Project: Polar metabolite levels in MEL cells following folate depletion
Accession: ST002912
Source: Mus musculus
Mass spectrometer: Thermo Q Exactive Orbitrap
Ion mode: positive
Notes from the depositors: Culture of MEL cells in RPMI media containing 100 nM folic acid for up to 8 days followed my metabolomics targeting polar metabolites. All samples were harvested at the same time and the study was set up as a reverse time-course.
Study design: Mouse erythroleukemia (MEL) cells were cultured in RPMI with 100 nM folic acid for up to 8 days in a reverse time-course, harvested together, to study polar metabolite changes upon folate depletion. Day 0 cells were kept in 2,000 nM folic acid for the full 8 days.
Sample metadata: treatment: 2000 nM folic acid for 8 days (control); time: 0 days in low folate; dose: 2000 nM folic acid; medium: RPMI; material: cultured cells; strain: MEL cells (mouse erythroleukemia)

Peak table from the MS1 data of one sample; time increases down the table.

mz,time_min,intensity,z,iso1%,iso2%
162.112,6.35,8.8e4,-,-,-
236.998,6.35,6.4e4,-,-,-
199.108,6.37,4.0e5,-,-,-
207.061,6.37,2.8e5,-,-,-
234.982,6.37,1.0e5,-,-,-
383.399,6.40,7.1e5,-,-,-
235.092,6.40,3.5e5,-,-,-
182.190,6.40,3.3e5,-,-,-
203.103,6.40,1.5e5,-,-,-
238.092,6.40,1.4e5,-,-,-
157.072,6.40,1.0e5,-,-,-
162.998,6.40,7.1e4,-,-,-
102.055,6.40,6.8e4,-,-,-
164.067,6.40,6.4e4,-,-,-
173.128,6.40,5.4e4,-,-,-
246.170,6.40,5.2e4,-,-,-
133.032,6.42,7.4e5,1,6,-
155.069,6.42,4.8e5,-,-,-
104.053,6.42,1.7e5,-,-,-
279.046,6.42,1.1e5,-,-,-
140.044,6.42,9.1e4,-,-,-
159.092,6.42,7.0e4,-,-,-
172.067,6.42,5.8e4,-,-,-
158.068,6.44,5.3e5,-,-,-
148.043,6.44,1.5e5,-,-,-
155.075,6.44,8.4e4,-,-,-
648.461,6.44,5.8e4,-,-,-
109.063,6.47,1.9e5,-,-,-
151.058,6.47,7.2e4,-,-,-
195.061,6.47,6.8e4,-,-,-
362.119,6.49,7.0e4,1,8,-
150.052,6.49,5.9e4,-,-,-
154.056,6.52,1.5e5,-,-,-
428.083,6.52,1.1e5,-,-,-
371.147,6.52,9.6e4,-,-,-
325.160,6.52,8.2e4,-,-,-
410.073,6.52,8.0e4,-,-,-
167.154,6.54,4.4e5,-,-,-
126.055,6.54,1.6e5,-,-,-
232.092,6.54,1.3e5,-,-,-
377.162,6.54,1.0e5,-,-,-
200.128,6.54,5.5e4,-,-,-
365.172,6.56,2.0e5,-,-,-
144.066,6.59,2.8e5,-,-,-
293.151,6.59,2.1e5,-,-,-
260.053,6.59,2.0e5,-,-,-
187.079,6.59,9.3e4,-,-,-
292.155,6.59,6.3e4,-,-,-
244.079,6.61,7.5e5,1,9,-
138.055,6.61,3.6e5,-,-,-
168.066,6.61,1.1e5,-,-,-
248.094,6.61,8.6e4,-,-,-
310.196,6.61,8.0e4,-,-,-
245.149,6.61,5.6e4,-,-,-
184.133,6.61,5.3e4,-,-,-
371.128,6.64,3.6e5,-,-,-
370.132,6.64,9.8e4,-,-,-
230.083,6.64,7.1e4,-,-,-
326.071,6.64,5.9e4,-,-,-
118.123,6.69,1.5e5,-,-,-
168.158,6.69,5.8e4,-,-,-
125.038,6.69,5.2e4,-,-,-
90.091,6.71,1.8e5,-,-,-
246.094,6.71,1.6e5,-,-,-
202.107,6.71,6.8e4,-,-,-
372.131,6.71,5.9e4,-,-,-
166.107,6.73,3.8e5,-,-,-
171.186,6.73,6.0e4,-,-,-
286.105,6.79,7.0e4,-,-,-
156.150,6.83,3.0e5,-,-,-
148.025,6.83,5.7e4,-,-,-
318.129,6.84,1.5e5,1,17,-
178.123,6.86,2.3e5,-,-,-
153.054,6.86,9.2e4,-,-,-
197.114,6.88,1.8e5,-,-,-
160.097,6.88,6.5e4,-,-,-
190.013,6.90,1.6e5,-,-,-
240.156,6.90,9.8e4,-,-,-
157.170,6.93,7.6e4,-,-,-
229.154,6.95,6.5e4,-,-,-
177.088,6.98,1.1e5,-,-,-
206.077,6.98,8.2e4,-,-,-
203.139,6.98,8.1e4,-,-,-
203.183,6.98,5.5e4,-,-,-
181.028,7.00,7.4e5,-,-,-
167.048,7.00,2.6e5,-,-,-
166.051,7.00,2.0e5,-,-,-
168.077,7.00,1.3e5,-,-,-
128.953,7.00,1.1e5,-,-,-
286.661,7.00,9.7e4,2,26,-
166.054,7.00,8.9e4,-,-,-
129.102,7.00,8.8e4,-,-,-
429.246,7.00,8.7e4,-,-,-
125.107,7.00,6.9e4,-,-,-
161.165,7.00,5.2e4,-,-,-
198.087,7.03,9.7e4,-,-,-
204.995,7.03,8.6e4,-,-,-
230.006,7.03,7.2e4,-,-,-
158.154,7.06,7.4e5,1,9,-
237.108,7.06,6.0e5,-,-,-
141.139,7.06,4.7e5,-,-,-
188.176,7.06,2.7e5,-,-,-
214.032,7.06,2.5e5,-,-,-
246.074,7.06,8.5e4,-,-,-
202.071,7.06,8.0e4,-,-,-
245.233,7.06,7.3e4,-,-,-
145.170,7.06,7.3e4,-,-,-
273.048,7.08,8.0e4,-,-,-
140.002,7.10,6.9e5,-,-,-
264.155,7.10,6.7e5,1,10,-
142.035,7.10,3.9e5,1,15,17
89.107,7.10,3.3e5,-,-,-
257.074,7.10,2.3e5,-,-,-
280.150,7.10,2.0e5,-,-,-
241.079,7.10,1.7e5,-,-,-
98.975,7.10,1.3e5,-,-,-
129.139,7.10,1.2e5,-,-,-
149.013,7.10,1.2e5,-,-,-
158.012,7.10,9.3e4,-,-,-
117.139,7.10,9.3e4,-,-,-
257.153,7.10,7.5e4,-,-,-
315.172,7.10,7.4e4,2,53,-
245.149,7.10,6.3e4,-,-,-
168.069,7.10,6.3e4,-,-,-
186.034,7.10,5.5e4,-,-,-
199.001,7.10,5.5e4,-,-,-
324.129,7.10,5.4e4,-,-,-
182.032,7.10,5.2e4,-,-,-
274.106,7.12,6.9e4,-,-,-
164.092,7.14,1.3e5,-,-,-
239.106,7.14,9.1e4,-,-,-
250.051,7.14,6.8e4,-,-,-
146.081,7.14,6.8e4,-,-,-
128.071,7.14,5.5e4,-,-,-
253.067,7.16,6.9e4,-,-,-
172.060,7.18,5.4e5,-,-,-
327.166,7.18,1.7e5,-,-,-
188.092,7.18,1.7e5,-,-,-
371.192,7.18,1.2e5,-,-,-
170.081,7.18,1.2e5,-,-,-
129.066,7.18,9.7e4,-,-,-
232.083,7.18,9.2e4,-,-,-
364.125,7.18,8.9e4,-,-,-
284.134,7.18,7.3e4,-,-,-
367.197,7.18,6.9e4,-,-,-
281.076,7.18,6.3e4,-,-,-
141.066,7.18,6.0e4,-,-,-
318.191,7.18,5.3e4,-,-,-
147.076,7.18,5.2e4,-,-,-
341.182,7.20,9.0e4,-,-,-
276.180,7.20,7.0e4,-,-,-
176.038,7.22,5.9e5,-,-,-
227.064,7.22,5.2e5,-,-,-
188.055,7.22,4.5e5,-,-,-
148.060,7.22,4.2e5,-,-,-
304.150,7.22,3.5e5,-,-,-
334.113,7.22,3.2e5,1,12,-
374.106,7.22,2.8e5,-,-,-
261.144,7.22,2.6e5,-,-,-
397.182,7.22,2.4e5,1,24,-
311.087,7.22,2.2e5,1,16,-
191.103,7.22,2.0e5,-,-,-
158.027,7.22,1.8e5,-,-,-
346.054,7.22,1.7e5,-,-,-
316.102,7.22,1.7e5,-,-,-
230.186,7.22,1.6e5,-,-,-
357.177,7.22,1.4e5,-,-,-
148.097,7.22,1.3e5,-,-,-
170.092,7.22,1.3e5,-,-,-
157.061,7.22,1.2e5,-,-,-
417.040,7.22,1.0e5,-,-,-
304.175,7.22,1.0e5,-,-,-
260.197,7.22,6.3e4,-,-,-
244.118,7.22,6.1e4,-,-,-
312.120,7.22,6.1e4,-,-,-
359.156,7.22,6.0e4,-,-,-
238.180,7.22,5.4e4,-,-,-
320.145,7.24,2.4e5,-,-,-
420.125,7.24,7.0e4,-,-,-
72.081,7.26,6.7e5,-,-,-
123.097,7.26,2.2e5,-,-,-
467.187,7.26,1.2e5,-,-,-
103.956,7.26,1.1e5,-,-,-
154.134,7.26,8.8e4,-,-,-
262.165,7.26,7.0e4,-,-,-
163.133,7.26,5.3e4,-,-,-
330.191,7.26,5.2e4,-,-,-
210.196,7.30,7.1e5,-,-,-
244.094,7.30,5.4e5,-,-,-
146.980,7.30,4.8e5,-,-,-
185.165,7.30,3.0e5,-,-,-
212.212,7.30,3.0e5,-,-,-
140.126,7.30,1.9e5,-,-,-
146.027,7.30,1.7e5,-,-,-
344.206,7.30,1.3e5,-,-,-
102.128,7.30,1.1e5,-,-,-
288.203,7.30,1.1e5,-,-,-
258.072,7.30,8.9e4,-,-,-
358.106,7.30,8.8e4,-,-,-
403.230,7.30,7.2e4,-,-,-
308.117,7.30,6.8e4,-,-,-
253.103,7.30,6.4e4,-,-,-
287.197,7.30,6.3e4,-,-,-
309.147,7.30,6.3e4,-,-,-
432.280,7.30,6.1e4,-,-,-
257.088,7.30,5.8e4,-,-,-
388.254,7.30,5.6e4,-,-,-
299.054,7.30,5.5e4,-,-,-
288.112,7.30,5.4e4,-,-,-
336.311,7.30,5.3e4,-,-,-
289.084,7.30,5.2e4,-,-,-
410.187,7.30,5.2e4,-,-,-
360.362,7.30,5.2e4,-,-,-
88.076,7.33,7.7e5,-,-,-
242.125,7.33,7.1e5,-,-,-
337.160,7.33,7.0e5,-,-,-
131.118,7.33,2.4e5,-,-,-
186.196,7.33,1.6e5,-,-,-
298.097,7.33,1.5e5,-,-,-
334.161,7.33,1.3e5,-,-,-
434.334,7.33,8.9e4,-,-,-
336.326,7.33,8.1e4,-,-,-
329.243,7.33,7.6e4,-,-,-
314.148,7.33,7.3e4,-,-,-
255.009,7.33,7.3e4,-,-,-
281.175,7.33,7.2e4,-,-,-
356.123,7.33,7.0e4,-,-,-
368.425,7.33,6.8e4,-,-,-
252.144,7.33,6.6e4,-,-,-
320.206,7.33,6.3e4,-,-,-
359.205,7.33,6.2e4,-,-,-
158.045,7.37,5.3e5,-,-,-
119.090,7.37,5.1e5,-,-,-
307.113,7.37,3.8e5,-,-,-
221.017,7.37,2.7e5,-,-,-
501.390,7.37,2.4e5,-,-,-
290.135,7.37,1.9e5,1,4,-
286.176,7.37,1.2e5,-,-,-
284.206,7.37,1.2e5,-,-,-
352.061,7.37,1.2e5,-,-,-
281.135,7.37,1.1e5,-,-,-
311.269,7.37,1.1e5,-,-,-
262.091,7.37,1.1e5,-,-,-
400.305,7.37,1.1e5,-,-,-
454.408,7.37,1.0e5,-,-,-
274.153,7.37,8.7e4,-,-,-
473.103,7.37,8.6e4,-,-,-
281.113,7.37,7.8e4,-,-,-
397.379,7.37,7.6e4,-,-,-
272.138,7.37,7.3e4,-,-,-
241.117,7.41,6.2e5,-,-,-
154.044,7.41,4.5e5,-,-,-
160.035,7.41,4.0e5,-,-,-
310.175,7.41,2.5e5,-,-,-
97.991,7.41,1.9e5,-,-,-
359.254,7.41,1.9e5,-,-,-
170.096,7.41,1.8e5,-,-,-
468.388,7.41,1.5e5,-,-,-
284.098,7.41,1.3e5,-,-,-
257.124,7.41,1.1e5,-,-,-
329.098,7.41,1.0e5,-,-,-
384.078,7.41,8.6e4,-,-,-
368.166,7.43,2.9e5,1,8,-
354.202,7.45,5.0e5,1,20,-
220.093,7.45,4.2e5,-,-,-
219.019,7.45,3.7e5,-,-,-
237.148,7.45,3.1e5,-,-,-
453.405,7.45,2.9e5,1,38,-
506.347,7.45,2.8e5,1,11,-
338.164,7.45,1.6e5,-,-,-
384.144,7.45,1.6e5,-,-,-
426.248,7.45,1.4e5,-,-,-
260.053,7.45,1.3e5,-,-,-
274.256,7.45,1.1e5,-,-,-
498.281,7.45,1.1e5,1,9,-
310.107,7.45,1.1e5,-,-,-
786.162,7.49,6.5e5,-,-,-
116.080,7.49,5.7e5,-,-,-
228.087,7.49,4.5e5,-,-,-
343.259,7.49,3.5e5,-,-,-
353.120,7.49,2.9e5,-,-,-
245.113,7.49,2.9e5,-,-,-
121.088,7.49,2.5e5,-,-,-
328.162,7.49,1.9e5,-,-,-
389.214,7.49,1.5e5,-,-,-
358.980,7.49,1.4e5,-,-,-
347.156,7.49,1.4e5,-,-,-
534.377,7.49,1.3e5,-,-,-
360.978,7.49,1.1e5,-,-,-
324.217,7.49,1.1e5,-,-,-
258.072,7.49,1.0e5,-,-,-
217.118,7.52,6.2e5,-,-,-
143.154,7.52,3.1e5,-,-,-
221.017,7.52,2.9e5,-,-,-
116.043,7.52,2.7e5,-,-,-
778.515,7.52,2.6e5,-,-,-
415.042,7.52,2.2e5,-,-,-
139.018,7.52,1.8e5,-,-,-
457.112,7.52,1.6e5,-,-,-
434.142,7.52,1.3e5,-,-,-
290.123,7.52,1.0e5,-,-,-
267.120,7.52,8.6e4,-,-,-
471.104,7.52,8.3e4,-,-,-
266.091,7.52,7.5e4,-,-,-
383.217,7.52,7.2e4,-,-,-
116.029,7.56,6.9e5,-,-,-
189.123,7.56,6.7e5,-,-,-
87.092,7.56,2.3e5,-,-,-
116.049,7.56,1.5e5,-,-,-
143.082,7.56,1.5e5,-,-,-
257.124,7.56,1.3e5,-,-,-
255.009,7.56,1.2e5,-,-,-
313.143,7.56,1.2e5,-,-,-
350.326,7.56,1.1e5,-,-,-
186.196,7.56,1.1e5,-,-,-
356.243,7.56,8.0e4,-,-,-
286.176,7.56,7.9e4,-,-,-
448.991,7.56,7.2e4,-,-,-
254.175,7.56,7.0e4,-,-,-
409.269,7.56,6.9e4,-,-,-
442.244,7.56,6.8e4,-,-,-
305.171,7.56,6.2e4,-,-,-
328.223,7.56,5.8e4,-,-,-
378.132,7.58,1.3e5,-,-,-
89.107,7.60,2.9e5,-,-,-
232.093,7.60,2.7e5,-,-,-
114.111,7.60,1.8e5,-,-,-
125.071,7.60,1.7e5,-,-,-
212.212,7.60,1.6e5,-,-,-
152.057,7.60,1.4e5,-,-,-
288.203,7.60,1.3e5,-,-,-
460.269,7.60,1.3e5,-,-,-
272.138,7.60,1.2e5,-,-,-
400.254,7.60,1.1e5,-,-,-
83.060,7.60,1.1e5,-,-,-
212.165,7.60,1.1e5,-,-,-
160.153,7.60,9.7e4,-,-,-
444.308,7.60,9.5e4,-,-,-
290.269,7.60,9.3e4,-,-,-
313.175,7.60,9.2e4,-,-,-
415.211,7.60,8.6e4,-,-,-
348.070,7.60,8.4e4,-,-,-
336.326,7.60,8.3e4,-,-,-
291.640,7.60,7.6e4,-,-,-
260.053,7.60,7.6e4,-,-,-
277.180,7.60,7.1e4,-,-,-
432.280,7.60,6.5e4,-,-,-
261.121,7.60,6.4e4,-,-,-
267.195,7.60,6.0e4,-,-,-
268.104,7.60,5.8e4,-,-,-
326.233,7.60,5.7e4,-,-,-
356.207,7.60,5.6e4,-,-,-
276.179,7.60,5.5e4,-,-,-
262.144,7.60,5.5e4,-,-,-
280.191,7.60,5.5e4,-,-,-
473.103,7.60,5.3e4,-,-,-
417.040,7.62,1.4e5,-,-,-
385.219,7.62,9.9e4,-,-,-
343.234,7.64,4.1e5,1,18,-
234.077,7.64,2.2e5,-,-,-
156.150,7.64,1.9e5,-,-,-
171.075,7.64,1.6e5,-,-,-
239.148,7.64,1.6e5,-,-,-
131.118,7.64,1.4e5,-,-,-
187.108,7.64,1.3e5,-,-,-
186.149,7.64,1.2e5,-,-,-
246.133,7.64,9.9e4,-,-,-
709.514,7.64,8.9e4,-,-,-
455.170,7.64,7.7e4,-,-,-
437.345,7.64,7.2e4,-,-,-
308.117,7.64,6.4e4,-,-,-
310.310,7.64,6.0e4,-,-,-
434.334,7.64,5.8e4,-,-,-
384.187,7.64,5.6e4,-,-,-
444.141,7.64,5.6e4,-,-,-
296.258,7.64,5.3e4,-,-,-
263.076,7.66,1.8e5,1,4,-
371.128,7.66,7.7e4,-,-,-
277.150,7.66,6.3e4,-,-,-
123.044,7.68,7.7e5,-,-,-
104.071,7.68,5.4e5,-,-,-
147.044,7.68,4.7e5,-,-,-
130.068,7.68,2.3e5,-,-,-
156.074,7.68,2.0e5,-,-,-
127.076,7.68,1.9e5,-,-,-
123.055,7.68,1.6e5,-,-,-
183.149,7.68,1.4e5,-,-,-
428.275,7.68,1.3e5,1,26,-
330.264,7.68,1.3e5,1,26,-
204.063,7.68,1.1e5,-,-,-
142.096,7.68,1.1e5,-,-,-
170.092,7.68,9.0e4,-,-,-
311.149,7.68,8.7e4,-,-,-
333.169,7.68,8.6e4,-,-,-
183.168,7.68,7.9e4,-,-,-
308.134,7.68,7.5e4,-,-,-
193.002,7.68,7.4e4,-,-,-
116.126,7.68,7.4e4,-,-,-
160.097,7.68,7.2e4,-,-,-
170.081,7.68,6.7e4,-,-,-
